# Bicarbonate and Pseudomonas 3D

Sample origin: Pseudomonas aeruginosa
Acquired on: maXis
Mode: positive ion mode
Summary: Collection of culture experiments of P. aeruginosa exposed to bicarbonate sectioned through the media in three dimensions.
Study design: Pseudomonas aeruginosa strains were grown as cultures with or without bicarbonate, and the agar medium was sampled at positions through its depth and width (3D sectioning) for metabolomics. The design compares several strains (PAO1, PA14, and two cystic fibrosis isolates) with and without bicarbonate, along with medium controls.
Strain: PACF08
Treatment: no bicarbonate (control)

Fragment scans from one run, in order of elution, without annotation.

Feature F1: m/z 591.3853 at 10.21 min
{"mzs": [101.068,127.072,159.042,169.082,177.161,185.080,193.193,195.066,211.058,213.075,229.070,282.277,283.226,312.334,315.334,397.018,479.261,479.346,481.275,571.453,589.441,591.386], "intensities": [0.08,0.07,0.08,0.08,0.08,0.09,0.08,0.09,0.09,0.36,0.08,0.07,0.09,0.08,0.08,0.09,0.25,0.08,0.10,0.08,0.09,1.00]}

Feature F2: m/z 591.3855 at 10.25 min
{"mzs": [95.084,139.025,140.079,177.058,195.063,213.076,214.076,229.070,255.262,267.119,269.141,274.187,279.086,327.331,466.753,479.261,481.274,533.384,534.386,535.321,589.430,591.386], "intensities": [0.16,0.18,0.17,0.18,0.26,1.00,0.48,0.20,0.17,0.16,0.18,0.18,0.16,0.31,0.16,0.33,0.29,0.32,0.19,0.26,0.19,0.78]}

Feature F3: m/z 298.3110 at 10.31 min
{"mzs": [85.061,95.084,119.090,123.042,138.126,146.063,147.063,159.069,160.088,173.081,175.060,176.064,185.089,196.078,200.065,206.127,226.138,250.077,258.129,271.190,280.297,298.309], "intensities": [0.20,0.23,0.22,0.20,0.21,0.36,0.21,0.29,0.21,0.19,0.48,0.23,0.20,0.20,0.49,0.19,0.20,0.23,0.30,0.20,0.20,1.00]}

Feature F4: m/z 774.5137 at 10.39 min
{"mzs": [140.918,157.110,184.073,185.075,192.190,233.117,238.118,242.111,269.109,277.121,295.125,476.428,566.212,629.555,630.546,634.588,714.491,716.479,731.602,759.600,772.588,774.506], "intensities": [0.11,0.15,0.85,0.16,0.11,0.11,0.12,0.10,0.09,0.09,0.24,0.11,0.10,0.12,0.22,0.12,0.16,0.09,0.09,0.10,0.11,1.00]}

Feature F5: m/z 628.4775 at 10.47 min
{"mzs": [121.101,123.042,124.090,130.079,161.056,177.096,180.087,181.083,207.071,221.055,225.077,226.080,243.086,250.143,261.172,281.139,282.140,288.216,325.364,337.330,351.261,445.300], "intensities": [0.12,0.15,0.13,0.13,0.13,0.15,0.15,0.13,0.39,0.16,1.00,0.40,0.12,0.13,0.20,0.13,0.14,0.19,0.15,0.13,0.14,0.13]}

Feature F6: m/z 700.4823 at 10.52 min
{"mzs": [118.085,124.086,126.100,157.117,207.064,225.078,247.134,265.109,288.201,292.156,299.144,320.155,321.149,338.174,339.191,351.216,377.203,429.272,515.344,641.522,697.631,700.475], "intensities": [0.29,0.10,0.11,0.13,0.27,0.24,0.11,0.17,0.15,0.15,0.10,0.27,0.11,0.13,0.12,0.11,0.12,0.14,0.11,0.11,0.11,1.00]}

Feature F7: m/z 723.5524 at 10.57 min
{"mzs": [118.100,184.073,184.099,221.045,248.150,260.163,320.147,351.200,483.533,495.267,551.332,552.324,578.525,579.524,607.382,608.386,663.452,664.453,685.432,686.439,720.569,721.485], "intensities": [0.13,1.00,0.13,0.14,0.13,0.19,0.21,0.13,0.14,0.14,0.19,0.13,0.40,0.25,0.26,0.16,0.17,0.17,0.41,0.22,0.16,0.14]}

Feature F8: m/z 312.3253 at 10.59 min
{"mzs": [62.948,95.049,95.084,102.096,119.083,123.097,133.050,135.117,146.060,147.072,162.056,172.086,174.055,175.063,176.066,186.054,188.070,197.083,198.089,200.069,242.143,312.322], "intensities": [0.12,0.11,0.11,0.11,0.12,0.12,0.12,0.14,0.58,0.21,0.12,0.17,0.12,0.99,0.30,0.48,0.67,0.13,0.18,0.28,0.11,1.00]}

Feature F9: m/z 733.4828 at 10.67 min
{"mzs": [105.135,137.105,143.083,184.072,185.072,186.078,207.099,253.066,279.080,282.104,295.176,312.215,312.240,399.292,496.336,561.335,578.328,589.549,591.532,592.582,673.453,733.486], "intensities": [0.06,0.07,0.07,1.00,0.06,0.10,0.06,0.06,0.06,0.07,0.08,0.07,0.06,0.06,0.07,0.08,0.06,0.06,0.08,0.06,0.07,0.28]}

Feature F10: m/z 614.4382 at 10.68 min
{"mzs": [107.060,120.083,194.129,207.144,229.287,239.048,239.087,260.165,264.270,276.125,316.104,326.261,390.184,391.187,446.256,502.313,503.315,523.552,559.363,611.419,612.650,614.440], "intensities": [0.04,0.04,0.04,0.04,0.04,0.04,0.04,0.08,0.04,0.04,0.04,0.04,0.07,0.03,0.06,0.24,0.06,0.04,0.05,0.05,0.05,1.00]}

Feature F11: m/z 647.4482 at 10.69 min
{"mzs": [93.069,111.056,125.101,253.066,260.168,263.154,264.269,288.115,288.196,346.278,380.196,405.204,435.339,448.384,479.221,519.335,521.298,535.327,536.325,627.446,645.555,647.448], "intensities": [0.09,0.08,0.10,0.08,0.08,0.08,0.14,0.08,0.08,0.08,0.08,0.10,0.08,0.08,0.08,0.08,0.08,0.25,0.13,0.08,0.09,1.00]}

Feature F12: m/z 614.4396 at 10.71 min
{"mzs": [109.104,151.040,167.119,193.048,203.068,233.226,235.094,236.101,239.055,260.169,261.166,267.139,288.200,372.327,390.189,390.226,391.186,502.315,503.324,558.391,611.626,614.439], "intensities": [0.10,0.04,0.04,0.06,0.05,0.04,0.04,0.04,0.04,0.06,0.07,0.04,0.06,0.04,0.10,0.05,0.09,0.33,0.18,0.09,0.05,1.00]}

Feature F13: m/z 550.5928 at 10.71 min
{"mzs": [145.104,149.053,163.149,254.285,268.304,282.315,284.290,286.292,310.314,363.173,364.170,419.237,441.210,492.555,495.790,497.278,522.612,534.560,535.558,547.408,547.536,550.595], "intensities": [0.12,0.11,0.11,0.11,0.11,0.13,0.10,0.10,0.12,0.17,0.12,0.12,0.13,0.12,0.10,0.25,0.11,0.19,0.11,0.14,0.13,1.00]}

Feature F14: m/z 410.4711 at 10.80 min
{"mzs": [95.086,123.117,132.105,138.131,163.152,166.131,201.118,203.099,240.262,242.286,243.290,269.311,270.238,276.275,304.133,322.127,366.219,395.401,396.385,408.151,408.322,410.473], "intensities": [0.16,0.16,0.18,0.14,0.15,0.17,0.16,0.16,0.15,0.29,0.15,0.19,0.14,0.16,0.16,0.14,0.15,0.25,0.19,0.15,0.22,1.00]}

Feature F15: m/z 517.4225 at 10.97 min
{"mzs": [83.083,87.041,118.086,121.099,123.067,123.118,137.131,161.133,173.028,178.164,260.167,270.242,270.282,272.285,372.382,478.445,505.680,514.375,514.532,515.356,515.436,517.425], "intensities": [0.32,0.32,0.31,0.30,0.32,0.33,0.32,0.39,0.36,0.36,0.41,0.30,0.31,0.35,0.36,0.31,0.42,0.34,0.45,1.00,0.70,0.47]}

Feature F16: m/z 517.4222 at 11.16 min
{"mzs": [124.093,129.104,133.101,165.126,172.111,193.087,206.125,253.149,270.313,307.237,313.214,319.266,332.369,352.746,385.148,422.811,437.209,496.574,515.281,515.399,515.449,517.429], "intensities": [0.48,0.45,0.39,0.39,0.42,0.39,0.39,0.49,0.83,0.52,0.42,0.44,0.47,0.41,0.55,0.39,0.39,0.45,0.42,0.68,0.64,1.00]}

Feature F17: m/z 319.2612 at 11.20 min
{"mzs": [121.075,121.101,131.088,133.106,137.133,138.124,143.093,148.092,152.127,175.107,176.067,177.125,213.117,235.203,237.114,247.101,250.213,261.144,275.067,301.225,316.197,317.233], "intensities": [0.74,0.63,0.53,0.65,0.62,0.57,0.60,0.54,0.64,0.60,0.57,0.55,0.54,0.57,0.58,0.60,0.56,0.56,0.71,0.74,0.68,1.00]}

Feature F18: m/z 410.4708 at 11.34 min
{"mzs": [86.092,91.053,101.068,113.104,139.074,142.034,149.128,155.108,213.103,213.234,225.113,234.159,256.264,280.170,284.291,285.301,296.157,367.303,377.086,408.427,408.684,410.469], "intensities": [0.08,0.08,0.08,0.08,0.09,0.11,0.07,0.08,0.08,0.09,0.10,0.09,0.08,0.07,0.09,0.08,0.09,0.08,0.09,0.09,0.08,1.00]}

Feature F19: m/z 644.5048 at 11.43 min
{"mzs": [97.028,125.057,149.060,151.040,163.070,164.082,181.047,190.795,193.049,195.067,207.068,209.083,211.057,213.075,214.079,223.119,231.085,253.069,309.126,457.382,535.323,591.558], "intensities": [0.09,0.09,0.12,0.11,0.11,0.19,0.16,0.10,0.09,0.13,0.14,0.18,0.14,1.00,0.30,0.11,0.13,0.40,0.13,0.11,0.12,0.09]}

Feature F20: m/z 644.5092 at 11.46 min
{"mzs": [110.074,124.085,149.063,152.112,167.072,173.119,177.053,193.048,194.830,195.065,196.089,207.062,211.063,213.076,214.085,231.090,235.055,349.130,392.286,423.199,510.589,535.324], "intensities": [0.13,0.13,0.15,0.14,0.25,0.13,0.14,0.30,0.13,0.20,0.13,0.19,0.14,1.00,0.15,0.16,0.21,0.15,0.15,0.18,0.13,0.25]}

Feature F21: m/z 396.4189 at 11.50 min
{"mzs": [98.984,103.123,107.052,109.096,118.090,130.122,131.058,137.140,172.173,174.087,174.988,184.073,200.201,209.160,228.229,256.259,263.119,280.247,327.206,363.345,394.348,396.421], "intensities": [0.09,0.10,0.09,0.08,0.12,0.08,0.10,0.08,0.09,0.11,0.09,0.12,0.19,0.09,0.13,0.21,0.09,0.09,0.09,0.09,0.11,1.00]}

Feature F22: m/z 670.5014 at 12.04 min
{"mzs": [106.953,118.087,118.111,133.022,136.085,177.090,181.048,199.061,218.108,222.084,239.091,252.146,260.163,277.123,429.242,446.250,446.315,473.718,546.434,558.371,559.376,670.499], "intensities": [0.08,0.07,0.05,0.06,0.05,0.06,0.08,0.07,0.05,0.07,0.06,0.05,0.08,0.05,0.05,0.09,0.05,0.05,0.05,0.22,0.12,1.00]}

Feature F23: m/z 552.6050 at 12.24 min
{"mzs": [95.080,97.103,109.096,137.056,137.098,235.246,250.260,254.287,264.259,267.269,267.325,270.307,282.314,296.294,464.531,480.512,505.986,508.545,509.489,509.545,510.552,550.625], "intensities": [0.14,0.12,0.11,0.13,0.14,0.16,0.13,0.27,0.13,0.11,0.18,0.22,0.50,0.13,0.11,0.14,0.12,1.00,0.12,0.49,0.15,0.41]}

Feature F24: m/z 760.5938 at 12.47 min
{"mzs": [75.915,115.073,139.079,177.111,184.074,185.077,185.113,186.080,233.166,355.080,416.224,476.160,503.492,504.384,519.165,577.589,604.433,623.494,650.444,683.223,717.419,760.588], "intensities": [0.14,0.09,0.13,0.10,1.00,0.11,0.07,0.08,0.06,0.07,0.10,0.08,0.08,0.13,0.07,0.06,0.05,0.09,0.06,0.09,0.05,0.08]}

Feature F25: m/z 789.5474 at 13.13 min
{"mzs": [148.089,157.100,164.149,177.123,184.073,207.111,279.089,280.092,355.301,364.005,422.288,591.598,601.542,603.526,605.553,627.580,628.531,649.510,697.417,786.600,787.579,789.549], "intensities": [0.08,0.09,0.08,0.07,1.00,0.10,0.10,0.10,0.08,0.07,0.07,0.09,0.08,0.12,0.50,0.07,0.07,0.13,0.07,0.09,0.07,0.42]}

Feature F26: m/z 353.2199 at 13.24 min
{"mzs": [104.050,124.088,125.088,148.087,149.090,150.070,153.102,174.096,188.004,188.083,189.116,190.097,201.118,214.096,229.155,230.139,231.127,231.141,232.127,254.143,296.156,336.201], "intensities": [0.09,0.29,0.06,0.92,0.13,0.06,0.07,0.06,0.06,0.07,0.15,0.08,0.06,0.07,0.08,1.00,0.09,0.14,0.09,0.11,0.07,0.06]}

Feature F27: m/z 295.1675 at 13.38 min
{"mzs": [81.073,115.961,117.975,118.962,132.082,134.070,139.999,146.059,160.061,162.052,172.916,189.113,190.923,210.889,213.114,214.116,226.132,237.102,242.147,250.870,256.882,264.867], "intensities": [0.11,0.24,0.12,0.12,0.13,0.13,0.12,0.12,0.17,0.11,0.15,0.11,0.14,0.11,1.00,0.19,0.12,0.15,0.12,0.14,0.13,0.13]}
